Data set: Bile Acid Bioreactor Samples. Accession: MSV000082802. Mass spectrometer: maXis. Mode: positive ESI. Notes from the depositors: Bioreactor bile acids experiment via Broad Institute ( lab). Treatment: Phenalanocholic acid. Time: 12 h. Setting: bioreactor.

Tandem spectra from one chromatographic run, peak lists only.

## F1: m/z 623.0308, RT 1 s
                 n        mass/charge  RelativeIntensity
                 1           623.0321                852
                 2           558.0156                306
                 3           541.0092                126
                 4           540.0051                999
                 5           477.9900                327
                 6           475.9933                156
                 7           457.9820                 42
                 8           455.9885                143
                 9           415.9721                137
                10           413.9765                127
                11           395.9670                 56
                12           393.9728                164
                13           353.9567                 40
                14           351.9627                 87
                15           331.9540                 95
                16           291.9381                 47
                17           287.9471                 41

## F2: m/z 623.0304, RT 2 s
                 n        mass/charge  RelativeIntensity
                 1           623.0323                800
                 2           558.0182                290
                 3           541.0071                 99
                 4           540.0065                999
                 5           478.9917                 44
                 6           477.9899                375
                 7           475.9948                180
                 8           457.9841                 72
                 9           455.9879                163
                10           415.9728                121
                11           413.9757                143
                12           393.9717                212
                13           353.9563                 53
                14           351.9616                 75
                15           331.9558                 82
                16           289.9446                 47

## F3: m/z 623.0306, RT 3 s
                 n        mass/charge  RelativeIntensity
                 1           623.0311                934
                 2           559.0189                 42
                 3           558.0156                308
                 4           541.0078                114
                 5           540.0058                999
                 6           478.9846                 47
                 7           477.9892                432
                 8           475.9944                234
                 9           457.9849                 44
                10           455.9874                234
                11           415.9735                153
                12           413.9772                143
                13           393.9709                229
                14           353.9562                 58
                15           351.9583                 90
                16           333.9526                 41
                17           331.9525                111
                18           289.9452                 57

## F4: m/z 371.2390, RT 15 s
                 n        mass/charge  RelativeIntensity
                 1           255.1643                 90
                 2           254.1614                806
                 3           237.1329                 71
                 4           204.9221                 57
                 5           196.1182                 87
                 6           195.1131                999
                 7           194.1290                344
                 8           186.9116                122
                 9           167.1168                137
                10           164.9294                 61
                11           140.0680                 96
                12           125.0733                 73
                13           118.0855                478

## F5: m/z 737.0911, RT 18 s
                 n        mass/charge  RelativeIntensity
                 1           623.0324                130
                 2           622.0292                999
                 3           116.0695                249
                 4           115.0855                 43
                 5           101.0603                 56

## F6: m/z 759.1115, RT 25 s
                 n        mass/charge  RelativeIntensity
                 1           624.0340                 50
                 2           623.0328                158
                 3           622.0302                999
                 4           138.0903                119
                 5           121.0653                334

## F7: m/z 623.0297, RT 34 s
                 n        mass/charge  RelativeIntensity
                 1           623.0320                999
                 2           559.0193                 41
                 3           558.0172                320
                 4           541.0074                118
                 5           540.0060                891
                 6           477.9895                401
                 7           475.9933                183
                 8           457.9826                 67
                 9           455.9868                157
                10           415.9743                117
                11           413.9771                113
                12           393.9704                190
                13           373.9659                 42
                14           353.9561                 51
                15           351.9607                 63
                16           331.9524                 78
                17           289.9431                 48

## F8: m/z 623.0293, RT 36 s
                 n        mass/charge  RelativeIntensity
                 1           623.0315                964
                 2           559.0211                 41
                 3           558.0161                330
                 4           541.0087                120
                 5           540.0059                999
                 6           478.9883                 48
                 7           477.9895                369
                 8           475.9950                182
                 9           457.9822                 59
                10           455.9871                212
                11           415.9723                120
                12           413.9773                116
                13           393.9705                177
                14           351.9615                 59
                15           331.9557                 82
                16           289.9439                 73
                17           125.9919                 41

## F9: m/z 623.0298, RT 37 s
                 n        mass/charge  RelativeIntensity
                 1           623.0321                999
                 2           558.0162                261
                 3           541.0087                102
                 4           540.0050                784
                 5           477.9898                304
                 6           475.9937                155
                 7           457.9843                 38
                 8           455.9884                121
                 9           415.9698                 86
                10           413.9766                 85
                11           393.9707                136
                12           353.9560                 39
                13           351.9588                 64
                14           331.9542                 48
                15           289.9462                 53

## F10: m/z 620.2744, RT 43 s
                 n        mass/charge  RelativeIntensity
                 1           558.0142                303
                 2           541.0072                 78
                 3           540.0062                999
                 4           477.9890                389
                 5           475.9916                188
                 6           457.9810                 43
                 7           455.9886                210
                 8           415.9726                140
                 9           413.9771                113
                10           393.9731                159
                11           353.9606                 43
                12           351.9593                 70
                13           331.9537                 77
                14           289.9442                 65
                15           287.9445                 40

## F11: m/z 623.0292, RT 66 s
                 n        mass/charge  RelativeIntensity
                 1           623.0319                940
                 2           558.0168                340
                 3           541.0101                116
                 4           540.0064                999
                 5           477.9896                351
                 6           475.9934                199
                 7           457.9856                 58
                 8           455.9883                203
                 9           415.9738                132
                10           413.9787                161
                11           393.9723                157
                12           373.9658                 50
                13           353.9592                 41
                14           351.9625                 74
                15           333.9500                 41
                16           331.9541                120
                17           329.9575                 41
                18           289.9447                 49

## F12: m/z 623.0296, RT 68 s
                 n        mass/charge  RelativeIntensity
                 1           623.0341                999
                 2           559.0217                 44
                 3           558.0186                309
                 4           541.0095                107
                 5           540.0073                927
                 6           478.9902                 52
                 7           477.9916                372
                 8           475.9954                153
                 9           457.9858                 70
                10           455.9883                203
                11           415.9755                120
                12           413.9779                104
                13           395.9659                 55
                14           393.9719                168
                15           353.9578                 54
                16           351.9610                 90
                17           333.9490                 55
                18           331.9568                109
                19           289.9444                 46

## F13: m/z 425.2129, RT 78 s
                 n        mass/charge  RelativeIntensity
                 1           360.1422                 61
                 2           314.1693                129
                 3           282.0032                 48
                 4           272.1227                 48
                 5           262.1415                 59
                 6           252.1685                 52
                 7           251.1400                 46
                 8           244.1305                999
                 9           237.0961                 65
                10           227.1064                 76
                11           226.1198                 52
                12           223.0798                 52
                13           218.1318                 60
                14           217.1201                183
                15           211.1393                115
                16           191.9915                 50
                17           156.0785                 46
                18           147.0777                431
                19           140.0717                 48
                20           135.0086                 53
                21           129.1023                 88
                22            86.0955                 58

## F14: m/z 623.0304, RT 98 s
                 n        mass/charge  RelativeIntensity
                 1           623.0316                999
                 2           558.0174                271
                 3           541.0093                108
                 4           540.0057                956
                 5           478.9889                 43
                 6           477.9884                360
                 7           475.9930                208
                 8           457.9809                 63
                 9           455.9879                171
                10           415.9729                135
                11           413.9766                129
                12           395.9662                 44
                13           393.9708                193
                14           353.9536                 42
                15           351.9596                 85
                16           331.9520                 92
                17           289.9432                 51

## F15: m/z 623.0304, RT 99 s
                 n        mass/charge  RelativeIntensity
                 1           623.0313                933
                 2           558.0159                299
                 3           541.0076                113
                 4           540.0060                999
                 5           478.9876                 46
                 6           477.9910                329
                 7           475.9941                190
                 8           457.9842                 71
                 9           455.9872                173
                10           415.9727                114
                11           413.9763                126
                12           393.9709                189
                13           351.9586                 58
                14           331.9547                 83
                15           289.9453                 41

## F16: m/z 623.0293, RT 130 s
                 n        mass/charge  RelativeIntensity
                 1           623.0309                962
                 2           558.0164                254
                 3           541.0092                123
                 4           540.0061                999
                 5           477.9884                388
                 6           475.9944                208
                 7           457.9814                 58
                 8           455.9852                185
                 9           415.9709                132
                10           413.9761                114
                11           393.9696                221
                12           373.9614                 49
                13           351.9598                 72
                14           331.9552                 77
                15           289.9414                 45

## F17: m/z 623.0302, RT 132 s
                 n        mass/charge  RelativeIntensity
                 1           623.0299                863
                 2           558.0143                281
                 3           541.0062                108
                 4           540.0052                999
                 5           477.9886                361
                 6           475.9920                170
                 7           455.9860                189
                 8           415.9726                147
                 9           413.9766                145
                10           393.9695                217
                11           351.9614                 80
                12           331.9548                 71
                13           291.9412                 42

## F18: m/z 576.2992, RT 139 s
                 n        mass/charge  RelativeIntensity
                 1           574.3039                 56
                 2           573.3015                 98
                 3           500.2498                 88
                 4           470.2353                 61
                 5           456.2158                 83
                 6           430.2349                 66
                 7           429.2103                 49
                 8           428.2140                447
                 9           388.1193                 48
                10           364.1860                 55
                11           363.1795                115
                12           350.2039                185
                13           331.1638                248
                14           315.1777                326
                15           314.1743                999
                16           314.1364                 56
                17           301.1553                 47
                18           296.1674                 96
                19           267.1232                 68
                20           266.1254                119
                21           249.0919                 60
                22           246.1337                 77
                23           245.1255                250
                24           235.1204                144
                25           218.1377                 99
                26           217.1230                317
                27           217.0799                 65
                28           213.1226                182
                29           199.1058                 48
                30           197.1264                 57
                31           195.1089                107
                32           183.1525                 52
                33           155.0927                 74
                34           129.1032                 60
                35           126.0567                 51
                36           110.0715                 49

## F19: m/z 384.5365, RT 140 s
                 n        mass/charge  RelativeIntensity
                 1           364.1767                 70
                 2           363.6796                 56
                 3           363.1838                287
                 4           358.1597                 67
                 5           346.1524                 67
                 6           345.1620                137
                 7           315.1608                 81
                 8           296.1611                 97
                 9           286.1763                354
                10           267.1243                180
                11           266.1253                999
                12           259.1323                186
                13           249.0971                149
                14           248.1139                111
                15           236.1258                 51
                16           235.1222                240
                17           217.1201                309
                18           213.1231                 59
                19           211.1473                237
                20           209.0941                 71
                21           208.1178                 62
                22           207.1240                152
                23           199.1098                125
                24           197.1299                171
                25           189.1224                154
                26           183.1494                570
                27           169.1327                 96
                28           166.0624                 91
                29           156.0912                 65
                30           155.1209                 75
                31           155.0928                369
                32           126.0543                 67
                33           110.0711                800
                34           102.0740                106
                35           101.0705                410
                36            84.0442                 79

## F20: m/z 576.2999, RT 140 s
                 n        mass/charge  RelativeIntensity
                 1           576.2957                153
                 2           428.2129                134
                 3           419.7217                 52
                 4           363.1833                 84
                 5           350.2031                 85
                 6           332.1501                 40
                 7           331.1638                 65
                 8           315.1722                208
                 9           314.1705                999
                10           266.1250                211
                11           249.0973                 56
                12           246.1258                 42
                13           245.1269                175
                14           235.1241                 70
                15           217.1209                312
                16           213.1197                 74
                17           155.0938                 56
                18           126.0555                 47
                19           120.0795                 59

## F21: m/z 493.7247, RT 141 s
                 n        mass/charge  RelativeIntensity
                 1           419.2457                 60
                 2           372.1477                 83
                 3           355.1333                 57
                 4           354.1396                 51
                 5           335.1404                 41
                 6           268.1602                 99
                 7           258.1072                 74
                 8           250.1635                 54
                 9           244.1288                 52
                10           242.0905                 41
                11           240.0962                 55
                12           230.1600                 55
                13           230.1136                999
                14           229.1573                160
                15           216.1236                 47
                16           213.0849                 93
                17           200.1460                 51
                18           199.0710                 44
                19           197.1224                 40
                20           158.0846                 47
                21           155.0809                201
                22           148.0638                 66
                23           136.0802                 68
                24           133.0587                 61
                25           129.1015                 41
                26            84.0456                 47

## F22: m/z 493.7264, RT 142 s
                 n        mass/charge  RelativeIntensity
                 1           354.1424                 52
                 2           310.0957                 67
                 3           259.1139                 54
                 4           243.1039                 51
                 5           240.1642                 59
                 6           234.1319                 64
                 7           230.1128                999
                 8           229.1553                249
                 9           226.0741                 41
                10           216.1428                 45
                11           213.0928                 71
                12           185.0566                 65
                13           155.0824                205
                14           120.0806                 68
                15           116.0702                 44
                16            85.0843                 50

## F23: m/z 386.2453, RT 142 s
                 n        mass/charge  RelativeIntensity
                 1           364.1781                 75
                 2           363.1781                406
                 3           346.1486                 85
                 4           345.1685                134
                 5           315.1538                109
                 6           314.1780                 72
                 7           301.1564                 64
                 8           300.1425                 90
                 9           297.1602                 77
                10           296.1601                107
                11           286.1747                475
                12           268.1305                 57
                13           267.1285                118
                14           266.1253                815
                15           259.1344                115
                16           250.1020                 54
                17           249.0979                350
                18           237.1260                 78
                19           235.1194                515
                20           217.1189                339
                21           213.1256                 62
                22           211.1446                210
                23           207.1236                124
                24           199.1072                154
                25           198.1291                 55
                26           197.1293                140
                27           189.1202                 91
                28           183.1488                504
                29           181.0960                 93
                30           169.1349                103
                31           166.0602                 55
                32           155.0925                422
                33           123.0550                 55
                34           110.0711                999
                35           101.0713                208
                36            84.0448                100

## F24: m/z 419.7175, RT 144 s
                 n        mass/charge  RelativeIntensity
                 1           411.1882                 50
                 2           315.1718                 43
                 3           313.1509                 41
                 4           304.1107                 45
                 5           279.1435                 55
                 6           256.1417                135
                 7           245.0971                614
                 8           244.1278                 43
                 9           226.1178                 46
                10           199.1105                 84
                11           194.0269                 56
                12           192.1185                 59
                13           187.1095                 55
                14           185.1265                 42
                15           183.1513                 41
                16           180.1142                 50
                17           180.0853                 44
                18           148.0610                 80
                19           147.0351                 48
                20           146.0269                999
                21           130.0633                 43
                22           129.1030                 97
                23           101.0714                 52
                24           100.0753                 42
                25            84.0818                 41
                26            84.0404                 50

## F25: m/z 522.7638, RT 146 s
                 n        mass/charge  RelativeIntensity
                 1           522.7634                 79
                 2           501.2262                 55
                 3           499.2964                 70
                 4           472.2397                154
                 5           470.2334                 82
                 6           444.2428                 78
                 7           432.2073                 54
                 8           373.1844                 73
                 9           344.1454                 70
                10           339.1990                 74
                11           333.1486                124
                12           332.1441                999
                13           314.1336                269
                14           298.1392                 57
                15           296.1252                 74
                16           245.0795                137
                17           244.1276                 92
                18           242.1499                330
                19           240.1338                107
                20           239.1513                 65
                21           235.0952                310
                22           225.1206                139
                23           217.1184                 75
                24           214.1534                123
                25           208.0956                 60
                26           186.0911                 59
                27           185.0948                313
                28           167.0811                 99
                29           157.0948                 93
                30           148.0599                360
                31           131.1169                 67
                32           130.0503                 96
                33           129.1006                111
                34           116.0726                 53
                35            86.0965                 83
                36            84.0828                108

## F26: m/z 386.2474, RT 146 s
                 n        mass/charge  RelativeIntensity
                 1           373.1570                 42
                 2           363.1830                 67
                 3           328.1425                 57
                 4           318.1623                 51
                 5           300.1478                 76
                 6           278.1301                 48
                 7           267.1296                 62
                 8           266.1243                352
                 9           252.1468                 44
                10           249.0952                163
                11           237.1314                 42
                12           235.1171                213
                13           221.1036                110
                14           217.1169                 55
                15           211.1399                 53
                16           209.0965                 64
                17           207.1222                132
                18           195.1468                 46
                19           195.0775                 47
                20           191.0799                 59
                21           189.1228                 93
                22           183.1492                280
                23           180.1146                 63
                24           166.0595                 45
                25           155.0912                382
                26           138.0639                 64
                27           129.0694                 46
                28           123.0527                 54
                29           120.0800                 47
                30           116.0741                 54
                31           111.0724                 69
                32           110.0720                999
                33           101.0705                 71
                34            93.0439                 89
                35            86.0933                 61
                36            84.0420                131

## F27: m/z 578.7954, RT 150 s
                 n        mass/charge  RelativeIntensity
                 1           577.2911                 72
                 2           576.2872                110
                 3           573.3068                103
                 4           555.3068                 45
                 5           469.2076                 98
                 6           429.2119                 72
                 7           376.1886                 55
                 8           363.1850                 45
                 9           354.1764                 89
                10           337.1501                 53
                11           332.1277                 56
                12           319.1316                 48
                13           315.1722                114
                14           315.1451                 56
                15           314.1709                497
                16           306.1132                 50
                17           259.0790                 44
                18           249.0885                 60
                19           245.1280                148
                20           244.1292                 49
                21           235.1243                 48
                22           229.1500                 67
                23           218.1331                 83
                24           217.1181                999
                25           215.1415                 47
                26           202.1224                 43
                27           199.1087                 44
                28           195.1088                 75
                29           194.0864                 45
                30           185.1282                 58
                31           183.1465                 68
                32           164.1079                 53
                33           155.0910                 49
                34           139.0523                 44
                35           110.0709                 49
                36            70.0652                 45

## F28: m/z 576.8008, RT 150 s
                 n        mass/charge  RelativeIntensity
                 1           575.2843                310
                 2           524.3138                 55
                 3           486.2347                 61
                 4           470.2457                 56
                 5           429.2317                 82
                 6           428.2121                344
                 7           375.1746                 76
                 8           350.1396                117
                 9           334.1853                 74
                10           333.1187                 58
                11           332.1665                 78
                12           332.1357                 63
                13           331.1590                223
                14           315.1646                 71
                15           314.6587                 57
                16           314.1717                796
                17           314.1328                 57
                18           266.1239                230
                19           246.1364                100
                20           245.1246                230
                21           235.1174                 57
                22           229.1543                178
                23           229.1122                 56
                24           227.1208                 65
                25           226.1576                 59
                26           219.1340                 57
                27           218.1234                277
                28           217.1161                999
                29           217.0904                 92
                30           213.0865                 55
                31           203.1054                 97
                32           201.1309                 56
                33           199.1081                 59
                34           195.1097                122
                35           155.0961                 71
                36           120.0779                 60

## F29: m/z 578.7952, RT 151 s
                 n        mass/charge  RelativeIntensity
                 1           578.8036                107
                 2           577.2876                 52
                 3           576.2836                 56
                 4           372.1891                 47
                 5           354.1787                125
                 6           350.1420                 50
                 7           337.1533                 48
                 8           332.1629                 41
                 9           316.1516                 43
                10           314.1703                297
                11           266.1348                 53
                12           245.1229                 51
                13           235.1141                 43
                14           229.1503                 45
                15           226.1207                 40
                16           218.1249                 97
                17           218.0858                 56
                18           217.1186                999
                19           215.1348                 47
                20           201.1218                 63
                21           199.1054                 54
                22           155.1181                 43
                23           110.0704                 76

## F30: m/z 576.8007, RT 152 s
                 n        mass/charge  RelativeIntensity
                 1           575.2892                144
                 2           469.1991                 43
                 3           429.2107                 87
                 4           428.2144                111
                 5           354.1725                 63
                 6           332.1460                 59
                 7           331.1604                149
                 8           326.1828                 48
                 9           315.1763                 71
                10           314.1728                402
                11           266.1186                 48
                12           245.1273                176
                13           244.1263                 53
                14           226.1208                 65
                15           218.1308                 61
                16           217.1189                999
                17           215.1368                 52
                18           213.1219                 62
                19           211.1142                 51
                20           195.1098                 42
                21           120.0801                 51
                22           101.0684                 44
                23            86.0968                 74
